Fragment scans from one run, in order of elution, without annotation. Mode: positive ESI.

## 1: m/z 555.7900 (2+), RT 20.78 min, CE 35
ions <- data.frame(mzs = c(202.2847, 289.3340, 295.1683, 311.4761, 344.2836, 357.2522, 363.1434, 364.2975, 365.1232, 392.5208, 393.2242, 394.2319, 407.3854, 443.3195, 449.2545, 459.2269, 464.9391, 474.3265, 480.2866, 487.9754, 491.4644, 493.8495, 496.9904, 505.1047, 508.9488, 510.0468, 511.3752, 516.0296, 519.9185, 523.1398, 523.9356, 524.6121, 537.2103, 538.3723, 636.4374, 692.9123),
  intensities = c(7, 8, 9, 19, 10, 7, 34, 8, 11, 9, 7, 11, 15, 10, 6, 35, 14, 26, 10, 32, 6, 16, 10, 7, 43, 21, 6, 14, 8, 15, 7, 8, 55, 100, 9, 7))

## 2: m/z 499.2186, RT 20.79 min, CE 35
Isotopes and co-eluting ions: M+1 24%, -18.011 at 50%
ions <- data.frame(mzs = c(163.0833, 231.1912, 232.9008, 259.1115, 265.0567, 274.7697, 294.8312, 307.1875, 329.0887, 334.3097, 337.2628, 341.0941, 343.3207, 345.2273, 367.0949, 378.9056, 402.8680, 409.4076, 411.3581, 415.2104, 424.1565, 433.2695, 435.2400, 438.0595, 443.8526, 445.2075, 447.2469, 453.1530, 463.2126, 466.1636, 467.0494, 471.8769, 480.8521, 482.1964, 488.1761),
  intensities = c(6, 2, 6, 1, 2, 1, 1, 100, 6, 1, 5, 1, 1, 1, 1, 3, 2, 3, 2, 4, 1, 1, 6, 1, 1, 5, 1, 9, 11, 5, 3, 2, 17, 3, 3))

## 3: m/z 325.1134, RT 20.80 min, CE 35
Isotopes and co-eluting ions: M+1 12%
ions <- data.frame(mzs = c(127.0578, 145.1167, 163.0844, 201.0679, 212.1908, 213.1743, 253.0182, 264.7916, 268.1548, 269.2601, 271.0426, 282.0210, 288.9817, 293.1588, 307.2432, 310.2971),
  intensities = c(4, 7, 14, 1, 5, 1, 1, 1, 100, 76, 8, 4, 7, 7, 8, 1))

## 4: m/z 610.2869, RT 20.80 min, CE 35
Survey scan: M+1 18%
ions <- data.frame(mzs = c(174.1815, 195.0713, 196.0747, 224.2786, 225.2409, 236.2341, 237.2456, 334.2836, 337.1613, 349.3489, 355.3486, 365.1769, 366.2559, 367.2366, 368.1645, 369.1898, 381.2338, 395.8769, 397.2134, 398.2375, 399.3416, 405.1875, 414.2313, 434.1058, 435.2962, 436.2460, 437.1619, 448.2186, 449.2719, 561.1699, 577.5895, 578.3772, 581.1721, 592.2676, 593.2443),
  intensities = c(2, 18, 4, 2, 2, 8, 5, 2, 2, 4, 1, 7, 17, 1, 6, 11, 3, 1, 52, 100, 1, 1, 2, 2, 6, 4, 15, 57, 98, 3, 5, 45, 3, 6, 3))

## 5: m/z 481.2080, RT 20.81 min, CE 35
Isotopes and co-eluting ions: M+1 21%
ions <- data.frame(mzs = c(249.0167, 313.2654, 323.1350, 341.2388, 359.1537, 377.2883, 395.1562, 401.3740, 417.2688, 435.1633, 437.3004, 445.0908, 463.1471),
  intensities = c(1, 1, 2, 3, 10, 3, 2, 2, 2, 6, 1, 9, 100))

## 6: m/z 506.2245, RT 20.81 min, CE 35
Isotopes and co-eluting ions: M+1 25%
ions <- data.frame(mzs = c(145.0668, 163.1402, 199.1486, 229.2047, 241.1425, 271.0115, 288.9707, 291.1257, 307.1175, 325.0292, 342.1876, 343.9819, 348.2875, 389.8315, 429.9798, 435.2234, 448.0034, 459.9884, 462.2479, 488.1088, 489.9328),
  intensities = c(4, 17, 2, 1, 1, 15, 17, 1, 1, 100, 14, 1, 1, 4, 2, 1, 1, 2, 1, 4, 1))

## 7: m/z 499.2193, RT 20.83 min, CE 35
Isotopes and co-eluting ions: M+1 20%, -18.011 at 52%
ions <- data.frame(mzs = c(163.0445, 217.2040, 233.1472, 251.0507, 292.7131, 298.9855, 307.0701, 312.2253, 317.7556, 323.3637, 325.1494, 328.3525, 333.0653, 337.1430, 392.9563, 394.1739, 394.9920, 420.8763, 423.7548, 425.3313, 427.5211, 435.5239, 444.9667, 453.2064, 454.3235, 462.0179, 462.7316, 466.2606, 467.3747, 468.3463, 471.4247, 477.2141, 481.1058, 482.2342, 483.1584, 484.4002),
  intensities = c(11, 4, 20, 4, 4, 3, 100, 3, 3, 3, 8, 4, 3, 10, 9, 5, 6, 3, 3, 8, 6, 16, 33, 37, 4, 8, 3, 3, 6, 5, 4, 5, 46, 4, 6, 11))

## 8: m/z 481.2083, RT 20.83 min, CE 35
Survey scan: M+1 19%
ions <- data.frame(mzs = c(248.9911, 323.2404, 341.2769, 359.1877, 377.2604, 395.2414, 401.2273, 417.2097, 427.1904, 435.1754, 437.2299, 445.2219, 463.1084),
  intensities = c(1, 3, 2, 9, 3, 2, 1, 3, 1, 6, 1, 8, 100))

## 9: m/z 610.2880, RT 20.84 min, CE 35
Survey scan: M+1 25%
ions <- data.frame(mzs = c(174.1647, 193.0778, 195.1525, 196.0420, 204.2610, 224.2090, 236.1911, 237.2595, 334.3083, 336.2913, 337.2465, 338.2706, 348.1783, 349.3531, 354.3154, 365.3051, 366.2753, 367.3318, 368.2811, 369.2151, 397.1855, 398.1958, 399.3855, 405.1989, 414.3303, 434.2997, 435.2341, 436.1797, 437.2438, 448.1644, 449.2036, 561.1546, 577.6634, 578.3792, 592.1862, 593.1651),
  intensities = c(2, 1, 14, 6, 1, 2, 6, 3, 1, 1, 2, 1, 1, 2, 1, 7, 12, 1, 6, 8, 44, 100, 2, 2, 2, 2, 4, 7, 10, 47, 93, 2, 5, 30, 4, 3))

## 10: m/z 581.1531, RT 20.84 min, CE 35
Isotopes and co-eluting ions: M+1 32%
ions <- data.frame(mzs = c(287.0534, 329.1176, 368.2772, 418.9928, 431.1525, 448.9613, 563.1592),
  intensities = c(100, 1, 2, 6, 2, 16, 2))

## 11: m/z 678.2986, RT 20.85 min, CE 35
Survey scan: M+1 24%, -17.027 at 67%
ions <- data.frame(mzs = c(213.0712, 215.2519, 219.1721, 227.2366, 231.1013, 233.1707, 239.1671, 249.0695, 254.9778, 273.1445, 275.0737, 295.3156, 305.2267, 313.2921, 323.2007, 341.2297, 359.0770, 379.1749, 383.0966, 399.1327, 401.2549, 409.3098, 410.8849, 417.3281, 427.1226, 435.0693, 445.2160, 462.3977, 463.0760, 479.7211, 481.0103, 498.4097, 516.1654, 643.0646, 660.2122, 661.3062),
  intensities = c(7, 10, 2, 2, 18, 62, 2, 19, 2, 3, 2, 2, 3, 2, 12, 25, 6, 5, 2, 5, 5, 2, 7, 8, 24, 7, 80, 15, 73, 4, 100, 5, 5, 2, 4, 3))

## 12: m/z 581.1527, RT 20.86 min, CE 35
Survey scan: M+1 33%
ions <- data.frame(mzs = c(287.1136, 329.1666, 418.8664, 431.1161, 448.9580, 563.2072),
  intensities = c(100, 1, 4, 1, 15, 1))

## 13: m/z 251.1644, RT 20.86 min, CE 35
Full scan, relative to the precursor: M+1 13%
ions <- data.frame(mzs = c(95.0933, 109.0360, 114.9378, 117.0772, 123.1665, 130.1754, 133.0990, 135.0333, 139.0122, 141.0872, 145.1035, 157.1087, 159.1603, 175.1845, 191.1531, 193.2116, 195.0514, 205.2162, 209.1670, 215.1282, 223.2558, 232.9296, 236.0015, 242.2022),
  intensities = c(1, 1, 1, 7, 1, 3, 1, 1, 2, 6, 2, 12, 14, 4, 2, 1, 2, 7, 2, 25, 3, 100, 1, 2))

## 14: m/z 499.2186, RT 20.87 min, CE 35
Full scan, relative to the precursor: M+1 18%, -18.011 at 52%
ions <- data.frame(mzs = c(163.0827, 172.9299, 230.8241, 251.1930, 273.2497, 288.8571, 295.0975, 307.0850, 311.2567, 313.2972, 350.0307, 363.2240, 364.3319, 375.1807, 387.1481, 390.2486, 401.0589, 409.1531, 409.9217, 411.2276, 418.2929, 428.7165, 433.4645, 434.8591, 442.1849, 444.8672, 445.7606, 453.1811, 455.2606, 463.2860, 466.4221, 467.4008, 478.2431, 481.1562, 482.3830, 490.1223),
  intensities = c(9, 9, 11, 10, 9, 5, 6, 91, 5, 10, 8, 5, 7, 4, 14, 7, 4, 14, 9, 17, 8, 5, 7, 5, 4, 15, 4, 100, 28, 16, 18, 7, 10, 66, 19, 18))

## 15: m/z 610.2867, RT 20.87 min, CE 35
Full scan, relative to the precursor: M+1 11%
ions <- data.frame(mzs = c(174.1396, 192.2315, 195.0532, 196.1290, 224.0611, 225.1501, 236.1622, 237.2072, 336.3140, 337.2358, 349.2907, 354.2233, 355.2806, 365.2158, 366.2418, 368.3098, 369.2061, 380.3576, 381.3367, 397.2260, 398.2305, 405.3087, 413.2926, 414.3361, 434.1605, 435.4283, 436.2289, 437.1562, 448.1838, 449.1633, 560.3502, 561.2720, 578.1760, 592.3536, 593.4189),
  intensities = c(3, 1, 13, 3, 1, 1, 7, 4, 1, 2, 1, 1, 1, 8, 14, 5, 9, 2, 2, 50, 100, 1, 1, 2, 2, 3, 8, 12, 48, 85, 1, 2, 37, 4, 3))

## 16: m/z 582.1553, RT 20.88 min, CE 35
ions <- data.frame(mzs = c(287.0897, 288.1633, 329.9067, 346.2347, 397.1533, 413.3578, 419.1938, 419.9831, 432.1636, 440.2354, 448.9070, 450.0158, 462.0978, 474.2861, 484.4388, 485.3663, 492.1368, 493.4963, 494.3644, 495.2392, 500.6898, 507.2800, 511.0072, 520.3795, 523.5721, 537.8001, 538.4387, 541.0598, 544.4755, 546.4423, 551.8604, 553.5433, 559.6782, 563.1946, 564.2718, 565.4113),
  intensities = c(78, 100, 3, 2, 2, 5, 6, 12, 6, 7, 10, 48, 7, 5, 3, 8, 5, 6, 24, 3, 4, 2, 2, 10, 2, 5, 10, 3, 4, 5, 3, 3, 2, 4, 77, 19))

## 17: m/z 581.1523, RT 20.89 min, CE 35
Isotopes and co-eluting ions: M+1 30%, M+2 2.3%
ions <- data.frame(mzs = c(287.0582, 418.8933, 431.0750, 449.0616),
  intensities = c(100, 5, 1, 18))

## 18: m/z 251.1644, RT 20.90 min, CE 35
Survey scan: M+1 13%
ions <- data.frame(mzs = c(109.1055, 117.0767, 135.1403, 137.1734, 141.1807, 152.9093, 157.1347, 159.1584, 174.9345, 177.1445, 178.8198, 187.1238, 193.1627, 195.1324, 197.1576, 204.9947, 209.2643, 215.1486, 223.1073, 232.9918, 234.2421, 241.9912, 242.8039),
  intensities = c(1, 10, 2, 2, 9, 2, 13, 23, 8, 2, 1, 3, 2, 3, 5, 7, 3, 38, 3, 100, 2, 3, 1))

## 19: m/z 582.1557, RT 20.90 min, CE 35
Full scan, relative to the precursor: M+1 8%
ions <- data.frame(mzs = c(268.2952, 287.1568, 288.0504, 307.1466, 329.1996, 330.0299, 368.2383, 369.2001, 373.1690, 384.1660, 417.2695, 419.1460, 420.0672, 430.9434, 432.0812, 440.2722, 441.2483, 449.9695, 462.3284, 484.9448, 489.5047, 493.3837, 494.2833, 507.3588, 509.4402, 520.3179, 525.4240, 538.4486, 546.3079, 547.6031, 553.3101, 554.4247, 564.2725, 565.2045, 566.3490, 572.8137),
  intensities = c(2, 87, 100, 3, 5, 8, 3, 3, 4, 4, 5, 8, 13, 3, 3, 7, 4, 49, 3, 7, 4, 4, 14, 4, 3, 6, 5, 3, 4, 2, 5, 3, 55, 14, 4, 3))

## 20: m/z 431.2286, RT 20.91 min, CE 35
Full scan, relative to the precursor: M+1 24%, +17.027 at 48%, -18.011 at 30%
ions <- data.frame(mzs = c(166.0724, 170.8884, 205.1844, 215.2556, 251.0053, 253.1585, 256.9997, 268.1985, 269.1221, 284.2722, 287.3256, 299.3727, 310.1923, 311.1643, 321.0416, 323.9509, 325.0360, 331.2859, 334.2419, 342.7856, 343.3874, 352.8531, 358.3587, 363.1018, 365.0476, 371.4036, 383.0831, 390.3506, 395.2260, 403.6884, 408.0959, 412.4642, 413.2656, 413.8967, 416.2669, 421.9248),
  intensities = c(7, 27, 8, 27, 38, 7, 7, 73, 87, 16, 26, 7, 21, 48, 9, 10, 7, 18, 9, 16, 43, 17, 40, 10, 20, 32, 100, 39, 18, 39, 5, 57, 78, 23, 29, 42))

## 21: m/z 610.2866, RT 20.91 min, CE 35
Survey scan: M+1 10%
ions <- data.frame(mzs = c(174.1954, 175.1508, 192.0737, 195.1170, 196.1306, 236.0388, 237.1978, 288.3045, 336.4157, 337.2211, 338.2339, 348.0377, 349.0855, 365.1381, 366.2990, 368.1697, 369.2856, 381.1249, 397.2018, 398.2390, 399.3279, 404.2195, 405.3132, 413.2541, 414.2838, 435.2503, 436.1343, 437.1830, 448.2313, 449.2230, 450.2523, 561.3177, 577.1522, 578.2468, 592.3254, 593.3715),
  intensities = c(2, 1, 2, 15, 7, 7, 3, 1, 1, 2, 2, 2, 2, 7, 12, 4, 10, 2, 39, 90, 1, 2, 2, 1, 2, 3, 7, 14, 48, 100, 2, 2, 2, 38, 5, 4))

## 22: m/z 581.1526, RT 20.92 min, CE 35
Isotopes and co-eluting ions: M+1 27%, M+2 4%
ions <- data.frame(mzs = c(287.0649, 329.1279, 367.2479, 368.2062, 418.9931, 431.0933, 449.0662, 551.0585, 562.9457),
  intensities = c(100, 2, 2, 3, 4, 2, 18, 2, 2))

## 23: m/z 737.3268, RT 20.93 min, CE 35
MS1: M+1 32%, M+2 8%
ions <- data.frame(mzs = c(217.9611, 223.2315, 253.1072, 254.3195, 277.2101, 297.1616, 303.0193, 324.2465, 385.2434, 395.2842, 413.3781, 455.4262, 471.3292, 472.3472, 514.2655, 544.2208, 575.1559, 576.3613, 591.6805, 607.3338, 622.1752, 647.5833, 649.2245, 662.5016, 665.8883, 667.4225, 680.6096, 687.2816, 690.8924, 693.3253, 701.3834, 709.5605, 719.3062, 720.0745, 721.1933, 723.0704),
  intensities = c(11, 13, 31, 16, 18, 18, 11, 15, 10, 26, 14, 19, 35, 38, 21, 11, 73, 36, 17, 19, 13, 18, 13, 14, 19, 18, 28, 14, 46, 34, 13, 36, 100, 50, 22, 25))

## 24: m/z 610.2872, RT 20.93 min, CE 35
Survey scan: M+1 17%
ions <- data.frame(mzs = c(174.1466, 192.1196, 195.0835, 196.1579, 224.1609, 225.2343, 236.1790, 237.2098, 242.2814, 336.2056, 337.2754, 348.0432, 349.1211, 353.2652, 354.2200, 355.3199, 365.2698, 366.3144, 368.3041, 369.2012, 380.1857, 381.0509, 397.2317, 398.2202, 405.1334, 435.2551, 436.2007, 437.2248, 448.2333, 449.2208, 549.2346, 561.3040, 577.5533, 578.3765, 592.2698, 593.2697),
  intensities = c(3, 1, 13, 6, 2, 1, 8, 5, 1, 2, 3, 1, 3, 1, 1, 1, 6, 12, 7, 11, 1, 2, 44, 100, 2, 4, 8, 12, 55, 90, 1, 2, 3, 34, 4, 5))

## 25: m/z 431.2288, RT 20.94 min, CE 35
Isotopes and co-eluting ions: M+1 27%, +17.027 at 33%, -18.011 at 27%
ions <- data.frame(mzs = c(163.1403, 188.9439, 190.1169, 231.1477, 233.2379, 243.1105, 306.9543, 311.2198, 318.8038, 325.2549, 327.2500, 332.7820, 333.4106, 341.3238, 349.1275, 356.8024, 358.7659, 360.1043, 361.0810, 368.8692, 371.1476, 373.2098, 389.0720, 390.3405, 394.8620, 402.8915, 404.1433, 408.2390, 412.9236),
  intensities = c(45, 18, 36, 12, 41, 23, 21, 13, 19, 30, 19, 68, 11, 66, 21, 20, 22, 9, 34, 15, 63, 7, 11, 13, 16, 29, 11, 33, 100))

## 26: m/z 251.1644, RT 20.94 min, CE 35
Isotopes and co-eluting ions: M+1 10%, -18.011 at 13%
ions <- data.frame(mzs = c(117.0855, 130.1220, 134.9449, 139.1795, 141.0913, 145.1391, 151.1333, 157.1285, 173.2084, 175.1969, 177.2297, 179.0992, 181.0146, 181.8060, 187.1674, 191.1297, 193.0925, 194.9257, 197.2063, 205.1809, 207.2015, 215.0730, 223.1917, 230.7654, 233.0329, 234.0716, 242.2855),
  intensities = c(9, 15, 2, 1, 1, 2, 1, 3, 5, 8, 4, 2, 3, 1, 4, 4, 3, 4, 1, 10, 2, 19, 2, 1, 100, 3, 7))

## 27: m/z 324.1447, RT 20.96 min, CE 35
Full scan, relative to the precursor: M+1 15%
ions <- data.frame(mzs = c(144.1663, 162.1754, 186.1221, 204.1173, 212.2163, 268.1593, 270.0959, 288.1165, 306.1328),
  intensities = c(8, 37, 2, 62, 2, 28, 5, 6, 100))

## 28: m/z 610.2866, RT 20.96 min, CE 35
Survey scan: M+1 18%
ions <- data.frame(mzs = c(174.0655, 192.1392, 195.0961, 196.1076, 224.1049, 225.1277, 236.1332, 237.2354, 289.3525, 335.6985, 337.0345, 348.2529, 349.2475, 354.2365, 365.1664, 366.2277, 367.1880, 368.2172, 369.2001, 381.2322, 397.1752, 398.2242, 399.3324, 405.1848, 414.2808, 435.1721, 436.1196, 437.2112, 448.2492, 449.2280, 561.2061, 577.5799, 578.2295, 581.1460, 592.3941, 593.1985),
  intensities = c(3, 2, 16, 6, 3, 2, 7, 4, 1, 1, 3, 2, 2, 1, 6, 14, 2, 6, 10, 2, 41, 98, 1, 2, 3, 1, 7, 15, 49, 100, 1, 2, 35, 1, 3, 4))

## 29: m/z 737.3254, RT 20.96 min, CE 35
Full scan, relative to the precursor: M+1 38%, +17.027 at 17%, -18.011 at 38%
ions <- data.frame(mzs = c(238.2992, 253.2849, 268.2205, 271.2747, 272.2911, 293.2302, 349.3864, 366.1614, 394.3115, 395.2786, 412.3273, 413.3205, 431.4591, 433.2555, 452.4035, 465.0067, 472.3992, 555.2813, 557.0283, 560.6605, 573.3986, 574.3907, 575.4207, 651.1761, 666.0797, 668.3923, 680.2104, 680.9390, 682.6188, 691.2831, 693.3669, 701.4975, 719.3566, 720.3266, 721.3551, 723.2153),
  intensities = c(3, 40, 6, 3, 3, 2, 5, 10, 30, 20, 100, 35, 4, 2, 6, 6, 11, 2, 2, 3, 4, 7, 11, 2, 9, 3, 18, 17, 2, 5, 3, 5, 20, 8, 12, 9))

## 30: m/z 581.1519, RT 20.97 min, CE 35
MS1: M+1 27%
ions <- data.frame(mzs = c(195.1302, 287.1965, 302.2822, 367.1513, 368.2896, 369.4218, 397.3505, 416.2233, 418.9006, 432.6933, 449.0912, 548.2997, 550.6940, 551.4599, 552.1575, 562.3568, 563.2748, 565.4169),
  intensities = c(1, 100, 1, 4, 8, 2, 1, 1, 9, 1, 18, 5, 9, 2, 2, 3, 4, 1))

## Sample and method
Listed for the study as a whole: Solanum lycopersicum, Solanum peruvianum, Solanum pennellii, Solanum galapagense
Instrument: LTQ-FT (Thermo Fisher Scientific)
This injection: organism: Solanum habrochaites; cultivar: LA1777; tissue: fruit
Project: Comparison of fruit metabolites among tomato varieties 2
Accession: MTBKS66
